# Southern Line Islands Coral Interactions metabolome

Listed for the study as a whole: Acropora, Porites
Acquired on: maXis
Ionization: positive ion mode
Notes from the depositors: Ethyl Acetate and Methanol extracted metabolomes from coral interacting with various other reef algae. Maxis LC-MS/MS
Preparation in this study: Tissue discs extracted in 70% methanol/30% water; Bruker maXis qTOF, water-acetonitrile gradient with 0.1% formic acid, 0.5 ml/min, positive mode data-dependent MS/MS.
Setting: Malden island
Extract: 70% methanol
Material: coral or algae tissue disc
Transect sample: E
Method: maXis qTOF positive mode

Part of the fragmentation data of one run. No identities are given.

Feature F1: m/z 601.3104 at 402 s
128.1214 / 15,
275.0709 / 15,
290.0387 / 16,
299.2083 / 14,
307.2249 / 15,
313.2937 / 14,
319.2582 / 14,
337.2004 / 14,
359.6684 / 15,
367.2691 / 16,
393.3065 / 14,
470.1983 / 15,
533.0103 / 15,
601.3101 / 100

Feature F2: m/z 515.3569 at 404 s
109.1169 / 12,
179.1913 / 10,
235.1155 / 8,
245.2421 / 9,
263.2555 / 12,
329.7600 / 8,
338.3014 / 9,
365.1171 / 10,
377.2732 / 8,
415.4671 / 9,
457.3265 / 8,
477.2816 / 8,
483.2210 / 12,
515.3549 / 100

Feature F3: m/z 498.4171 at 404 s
123.1244 / 7,
134.9906 / 8,
144.1194 / 8,
184.0918 / 8,
210.2062 / 8,
233.0994 / 9,
236.1662 / 75,
237.1674 / 11,
263.1535 / 7,
437.4186 / 8,
475.3485 / 7,
480.3997 / 12,
481.4125 / 18,
498.4172 / 100

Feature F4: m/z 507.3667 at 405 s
165.1740 / 7,
195.0204 / 13,
219.1443 / 8,
271.2253 / 7,
277.2010 / 8,
283.2551 / 8,
313.3014 / 11,
376.2262 / 7,
384.9357 / 8,
399.2554 / 8,
405.2700 / 9,
455.3578 / 8,
505.3610 / 17,
507.3713 / 100

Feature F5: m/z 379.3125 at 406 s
67.9628 / 60,
91.0586 / 57,
105.0820 / 95,
107.1066 / 67,
117.0835 / 62,
121.1096 / 100,
133.1084 / 70,
159.1368 / 52,
161.1039 / 51,
211.0353 / 62,
281.1619 / 51,
298.9123 / 61,
333.2245 / 52,
337.0250 / 50

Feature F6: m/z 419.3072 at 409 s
137.0377 / 10,
140.0883 / 11,
162.9814 / 11,
171.1257 / 12,
196.0832 / 11,
205.0695 / 10,
213.1281 / 12,
274.1144 / 15,
274.1704 / 10,
277.1645 / 10,
290.9173 / 10,
293.1520 / 10,
417.2501 / 10,
419.3103 / 100

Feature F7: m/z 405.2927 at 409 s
133.0757 / 43,
193.1040 / 40,
198.9253 / 39,
229.0089 / 39,
275.1832 / 39,
281.1519 / 39,
293.2008 / 40,
315.9345 / 42,
318.7854 / 42,
328.1932 / 51,
347.2710 / 41,
360.3195 / 40,
403.2757 / 71,
405.2921 / 100

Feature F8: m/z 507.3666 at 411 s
150.9565 / 7,
195.0141 / 11,
224.9997 / 10,
340.0977 / 6,
341.2035 / 10,
342.2354 / 5,
352.2106 / 5,
361.2026 / 5,
381.2152 / 7,
477.2088 / 9,
479.4975 / 6,
491.2253 / 5,
505.3728 / 7,
507.3676 / 100

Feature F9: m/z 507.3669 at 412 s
123.0957 / 6,
165.1075 / 8,
222.9827 / 6,
224.9897 / 10,
270.3362 / 12,
293.1908 / 8,
341.2080 / 17,
342.2164 / 8,
367.3149 / 7,
435.8132 / 7,
477.2083 / 13,
497.2188 / 6,
505.3750 / 11,
507.3678 / 100

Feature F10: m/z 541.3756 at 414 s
154.9761 / 9,
157.1045 / 9,
225.7764 / 8,
265.1689 / 9,
279.1763 / 8,
289.2798 / 9,
303.8223 / 9,
312.8816 / 9,
358.9100 / 8,
393.6816 / 10,
427.2584 / 9,
538.4003 / 10,
539.4492 / 8,
541.3738 / 100

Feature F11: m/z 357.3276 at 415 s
95.0938 / 48,
107.0963 / 48,
121.1096 / 51,
139.1217 / 100,
147.1314 / 49,
155.0183 / 52,
163.0881 / 48,
171.0762 / 48,
177.0741 / 57,
231.2100 / 48,
249.1979 / 46,
266.9351 / 49,
301.1636 / 49,
355.3179 / 47

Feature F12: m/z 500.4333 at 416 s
95.0899 / 33,
121.0702 / 31,
124.1291 / 30,
135.1245 / 30,
144.1111 / 59,
177.1058 / 32,
201.0730 / 44,
218.1535 / 36,
236.1649 / 95,
255.1782 / 34,
307.2039 / 30,
419.2487 / 33,
482.4230 / 70,
500.4318 / 100

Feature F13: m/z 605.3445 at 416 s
111.0563 / 24,
115.0433 / 19,
201.1153 / 19,
213.0061 / 19,
275.0643 / 20,
280.7749 / 20,
333.2585 / 31,
336.3785 / 19,
339.3060 / 20,
379.3179 / 100,
380.3197 / 28,
530.1786 / 26,
603.3896 / 24,
603.4375 / 21

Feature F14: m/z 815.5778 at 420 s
150.0186 / 13,
175.1037 / 16,
221.1585 / 19,
292.2564 / 14,
375.3156 / 14,
419.2039 / 13,
421.2767 / 13,
435.3271 / 18,
465.0247 / 13,
495.2989 / 16,
590.8182 / 13,
652.9387 / 13,
755.4951 / 13,
815.5689 / 100

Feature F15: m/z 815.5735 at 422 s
197.1102 / 19,
223.1134 / 19,
231.1253 / 17,
287.2049 / 17,
288.9989 / 19,
306.1756 / 22,
419.2144 / 23,
419.2772 / 22,
458.3614 / 17,
467.3282 / 19,
605.7939 / 26,
744.9513 / 17,
795.5118 / 18,
815.5694 / 100

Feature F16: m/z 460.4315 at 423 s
121.1118 / 6,
165.1039 / 6,
171.0813 / 5,
176.1297 / 4,
187.9362 / 5,
237.1464 / 5,
258.2141 / 6,
291.0938 / 5,
341.2021 / 11,
375.1921 / 5,
404.2408 / 5,
404.3208 / 5,
407.3643 / 5,
460.4334 / 100

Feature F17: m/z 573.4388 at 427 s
121.0764 / 88,
133.0919 / 92,
205.1094 / 88,
269.1967 / 88,
277.1943 / 100,
279.1962 / 86,
286.3349 / 98,
293.2406 / 96,
302.1696 / 86,
331.1784 / 100,
336.2617 / 96,
339.1623 / 86,
349.2173 / 92,
530.9396 / 86

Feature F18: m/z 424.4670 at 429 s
107.0922 / 51,
113.0104 / 31,
137.1053 / 49,
140.1517 / 100,
152.1617 / 29,
169.0390 / 29,
173.1469 / 29,
181.1363 / 35,
207.1096 / 32,
262.8920 / 29,
327.9048 / 33,
355.0290 / 34,
367.2228 / 32,
422.3191 / 45

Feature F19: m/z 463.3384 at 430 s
127.0534 / 2,
150.9577 / 2,
179.0794 / 2,
221.1348 / 2,
299.0843 / 2,
311.1131 / 2,
313.1210 / 2,
329.9154 / 2,
337.1866 / 2,
341.2031 / 3,
377.2206 / 4,
460.4346 / 10,
461.4393 / 10,
463.3385 / 100

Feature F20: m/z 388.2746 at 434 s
96.0999 / 100,
149.0371 / 87,
163.0855 / 81,
169.0541 / 77,
176.1191 / 83,
184.9088 / 98,
215.1436 / 83,
223.1610 / 92,
231.0466 / 85,
240.0333 / 83,
263.1890 / 81,
282.9101 / 94,
295.8676 / 85,
351.2138 / 79

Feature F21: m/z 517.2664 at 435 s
137.1449 / 18,
156.9722 / 28,
235.1450 / 23,
235.1765 / 17,
236.1665 / 17,
273.0937 / 21,
307.1760 / 19,
331.2870 / 17,
369.9096 / 18,
381.2074 / 17,
447.3192 / 23,
485.2383 / 27,
496.4157 / 17,
517.2701 / 100

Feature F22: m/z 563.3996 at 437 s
115.0924 / 27,
149.0717 / 21,
223.7501 / 22,
233.1358 / 24,
293.1960 / 100,
294.1974 / 23,
303.1530 / 20,
325.2358 / 22,
343.2507 / 24,
350.2185 / 21,
362.9030 / 20,
442.8553 / 23,
525.3088 / 21,
561.4367 / 29

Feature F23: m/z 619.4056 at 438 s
133.1006 / 24,
169.1369 / 19,
177.1111 / 17,
193.0956 / 19,
239.1460 / 18,
253.1694 / 18,
279.1163 / 17,
288.9424 / 19,
293.1860 / 26,
297.2592 / 22,
319.1870 / 17,
347.2740 / 19,
349.2023 / 100,
350.2045 / 43

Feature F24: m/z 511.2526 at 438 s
175.0799 / 41,
194.9727 / 40,
206.9885 / 60,
243.0143 / 100,
262.9242 / 42,
279.1429 / 41,
343.2215 / 88,
345.2338 / 60,
451.2132 / 57,
452.2356 / 45,
479.2242 / 46,
481.2423 / 44,
505.3665 / 41,
508.3625 / 76

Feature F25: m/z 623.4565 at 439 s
138.8283 / 18,
234.2038 / 16,
291.1864 / 16,
349.1962 / 16,
357.2150 / 16,
451.2597 / 21,
538.3124 / 17,
553.3176 / 26,
582.3096 / 17,
605.4376 / 16,
620.4411 / 19,
621.4597 / 22,
621.9542 / 17,
623.4482 / 100

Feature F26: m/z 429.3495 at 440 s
124.0559 / 9,
212.0137 / 8,
215.1786 / 9,
226.9142 / 9,
243.0463 / 9,
298.9397 / 8,
309.1186 / 9,
313.2421 / 11,
319.2119 / 13,
337.0395 / 9,
341.2108 / 10,
345.1968 / 10,
427.2788 / 10,
429.3501 / 100

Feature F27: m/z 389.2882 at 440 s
121.0001 / 68,
125.0333 / 78,
135.0134 / 76,
135.1290 / 65,
143.0080 / 70,
147.1242 / 63,
149.1081 / 100,
150.0405 / 67,
205.9911 / 78,
221.0963 / 70,
225.0650 / 83,
273.1891 / 68,
301.1981 / 73,
336.8897 / 71

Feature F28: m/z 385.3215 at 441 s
97.0761 / 7,
99.0605 / 13,
135.1267 / 9,
148.1278 / 8,
166.1346 / 9,
174.1015 / 7,
176.1270 / 7,
218.0407 / 7,
221.9257 / 8,
276.1392 / 7,
277.1710 / 7,
342.3515 / 11,
345.1857 / 8,
385.3203 / 100

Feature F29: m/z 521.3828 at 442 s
104.1204 / 46,
137.1099 / 41,
140.1518 / 43,
183.0755 / 39,
225.1606 / 41,
265.2644 / 39,
319.2509 / 44,
323.2072 / 51,
349.2247 / 40,
351.2026 / 44,
363.2671 / 40,
417.3489 / 41,
519.4141 / 42,
521.3880 / 100

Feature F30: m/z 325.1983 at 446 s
75.8730 / 28,
103.0102 / 27,
109.0808 / 25,
111.0562 / 23,
119.0939 / 100,
120.0964 / 26,
135.1267 / 24,
136.9305 / 27,
150.0770 / 23,
154.9761 / 23,
175.1194 / 22,
195.1116 / 25,
257.1915 / 23,
286.3315 / 27
